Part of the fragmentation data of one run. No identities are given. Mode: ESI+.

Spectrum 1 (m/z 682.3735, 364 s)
High | 437.1882, 682.3680
Mid | 84.0776, 111.0407, 200.1338, 211.0936, 229.1451, 438.1898, 464.2080, 497.1785, 557.5637, 568.8794, 605.3349, 663.7028

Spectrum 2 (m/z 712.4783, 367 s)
High | 280.2630
Mid | 250.2498, 281.2664, 437.1882, 438.2006
Low | 97.1020, 119.0837, 136.0724, 249.1162, 282.2777, 298.2742, 452.7544

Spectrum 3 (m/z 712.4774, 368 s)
High | 280.2621, 298.2707, 437.1910
Mid | 110.0728, 120.0888, 250.2455, 277.1525, 281.2978, 282.2738, 438.1980, 441.6645, 526.2915, 659.2919, 671.2707

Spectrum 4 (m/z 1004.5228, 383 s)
High | 283.1271, 414.1709, 513.2364
Mid | 136.0743, 184.0743, 284.1346, 415.1718, 520.3375, 521.3404, 542.3191, 910.8166, 912.0122, 964.8329, 1004.5145

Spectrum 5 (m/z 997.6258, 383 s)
High | 184.0715, 520.3400, 521.3408
Mid | 337.2746, 522.3409, 542.3234
Low | 366.1266, 478.2904, 500.2784, 543.3315, 569.2188, 631.8433, 795.3697, 979.9625

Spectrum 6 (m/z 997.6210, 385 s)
High | 520.3422, 521.3439
Mid | 84.0481, 104.1038, 184.0738, 361.2713, 483.2557, 501.2900, 522.3115, 542.3277, 544.3139, 552.7056, 886.5137, 994.5051

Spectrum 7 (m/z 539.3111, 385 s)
High | 146.9796, 337.2731, 483.2499
Mid | 86.0981, 104.1112, 184.0708, 338.2821, 359.2522, 479.1890, 497.2003, 498.2026, 499.2093, 509.7718, 539.3065

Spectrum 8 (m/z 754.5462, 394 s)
High | 313.2702, 382.2709, 754.5364
Mid | 87.0533, 184.0731, 260.1950, 268.2234, 282.2792, 314.2781, 383.2715, 467.3573, 487.3146, 495.3548, 496.3497

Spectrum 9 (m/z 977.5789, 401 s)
High | 313.2750, 339.2854, 436.2794, 454.2902, 496.3353
Mid | 184.0753, 393.2347, 437.2747, 455.2916, 456.2927, 497.3542, 518.3127, 519.3226, 524.2896

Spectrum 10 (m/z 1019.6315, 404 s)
High | 184.0727, 496.3388, 522.3528, 544.3381, 1017.6902
Mid | 104.1059, 339.2876, 497.3463, 498.3455, 518.3344, 523.3611
Low | 481.3014, 510.3698, 545.3417

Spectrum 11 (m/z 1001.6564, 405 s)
High | 184.0725, 522.3550, 523.3578
Mid | 339.2893, 480.3091
Low | 185.0762, 340.2911, 481.3106, 524.2697, 524.3542, 544.3383

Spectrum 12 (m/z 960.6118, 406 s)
High | 339.2876, 480.3031
Mid | 340.2906, 481.3152, 544.3403
Low | 184.0723, 339.3786, 340.3285, 341.2980, 518.3161, 522.3478

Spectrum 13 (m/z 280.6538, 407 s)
High | 104.1048, 124.9991, 131.0003, 136.9280, 184.0714, 216.9762, 240.0999
Mid | 86.0927, 112.9876, 126.0016, 149.0113, 165.0012, 181.0239, 246.9879

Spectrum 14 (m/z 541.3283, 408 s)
High | 146.9813, 339.2904, 340.2902, 485.2652
Mid | 240.1048, 265.2530, 361.2699, 486.2668, 511.7870, 541.3292
Low | 164.9910, 325.1283, 339.2211, 339.3272

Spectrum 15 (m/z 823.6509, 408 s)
High | 184.0726, 522.3536
Mid | 86.0920, 125.0921, 161.0582, 237.1193, 406.1665, 407.1894, 523.3538, 544.3387, 635.3381, 635.5740, 717.1987, 789.1241

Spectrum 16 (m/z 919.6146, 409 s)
High | 339.2865, 440.3106, 480.3078, 482.3601
Mid | 340.2941, 384.6566, 397.2648, 419.2611, 422.3000, 438.2961, 441.3233, 462.2999, 481.3111, 483.3629

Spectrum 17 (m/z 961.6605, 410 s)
High | 339.2859, 462.2972, 480.3080, 481.3142, 482.3587, 483.3604, 522.3539
Mid | 104.1064, 184.0674, 340.2922, 420.2833, 438.2966, 523.3571, 524.2784

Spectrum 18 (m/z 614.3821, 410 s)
High | 138.0517, 168.0637, 264.2692, 520.5128
Mid | 159.0916, 186.0804, 204.0846, 265.2684, 308.3007, 366.1404, 521.5178, 568.8350, 603.8270, 605.7811

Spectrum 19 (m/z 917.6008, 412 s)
High | 480.3055, 480.3462, 482.3590
Mid | 339.2885, 340.2869, 438.2984, 439.3016, 462.2965, 481.3111, 481.3513, 483.3630
Low | 104.1059, 284.2893, 482.2541

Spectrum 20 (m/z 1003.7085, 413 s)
High | 482.3619, 522.3522, 1003.7072
Mid | 104.1040, 105.1093, 339.2971, 480.3015, 480.3499, 481.3433, 483.3782, 523.3563, 544.3336, 545.3425, 1001.6846

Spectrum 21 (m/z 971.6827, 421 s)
High | 464.3114, 508.3752, 509.3768
Mid | 104.1067, 264.2674, 508.2705, 510.3531, 630.6178, 631.6268
Low | 506.3176, 600.6093, 612.5965, 954.7196, 955.7013

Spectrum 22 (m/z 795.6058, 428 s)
High | 184.0728
Mid | 185.0746, 605.5416, 606.5472, 607.5535, 795.6020
Low | 125.0019, 608.5536

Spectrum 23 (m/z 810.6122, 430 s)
High | 184.0724
Mid | 207.9957, 339.2883, 627.5325
Low | 185.0775, 205.1885, 264.2705, 274.0897, 337.2720, 340.2966, 341.3034, 474.3695, 605.5450, 629.5522

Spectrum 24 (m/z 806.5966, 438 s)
High | 184.0732
Mid | 146.9798, 175.1471, 264.2707, 359.0337, 361.2721, 389.3066, 446.3426, 567.8506, 603.5374, 605.5430, 665.5895, 737.3723, 806.6006

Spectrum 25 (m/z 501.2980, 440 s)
High | 461.2616
Mid | 341.3070, 361.2746, 443.2538, 462.2554, 495.2347
Low | 119.0864, 164.0045, 308.9422, 341.3517, 381.2976, 428.2696, 444.2428, 461.4100

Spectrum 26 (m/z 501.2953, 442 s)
High | 461.2633
Mid | 107.0827, 133.0986, 259.1568, 261.1052, 361.2691, 362.2903, 381.3060, 443.2592, 462.2672, 465.3188
Low | 216.1311, 341.3089, 464.3457

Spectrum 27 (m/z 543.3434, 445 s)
High | 184.0734, 487.2839
Mid | 104.0501, 104.1037, 146.9777, 175.1407, 206.0619, 241.9740, 256.2654, 265.0146, 363.2771, 490.8944, 523.5205, 524.3621

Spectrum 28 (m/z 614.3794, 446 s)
High | 138.0521, 168.0635, 186.0786, 204.0867, 264.2675, 502.4974, 520.5085, 521.5099
Mid | 144.0639, 252.2649, 265.2698, 282.2700, 283.2847, 366.1397

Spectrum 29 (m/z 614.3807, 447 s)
High | 138.0543, 168.0642, 204.0834, 264.2687, 366.1402, 520.5099, 521.5178
Mid | 126.0516, 144.0643, 186.0763, 252.2680, 282.2762, 502.4978, 503.4943

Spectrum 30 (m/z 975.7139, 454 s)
High | 510.3896, 511.3930
Mid | 508.3746, 512.3961, 630.6149, 631.6177
Low | 104.1050, 264.2632, 466.3276, 509.3819, 510.2920

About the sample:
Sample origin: Homo sapiens
Acquired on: maXis
Clinical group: cystic fibrosis
Material: sputum
Method: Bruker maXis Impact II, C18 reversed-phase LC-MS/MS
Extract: ethyl acetate and methanol
Study: Longitudinal CF Sputum Samples
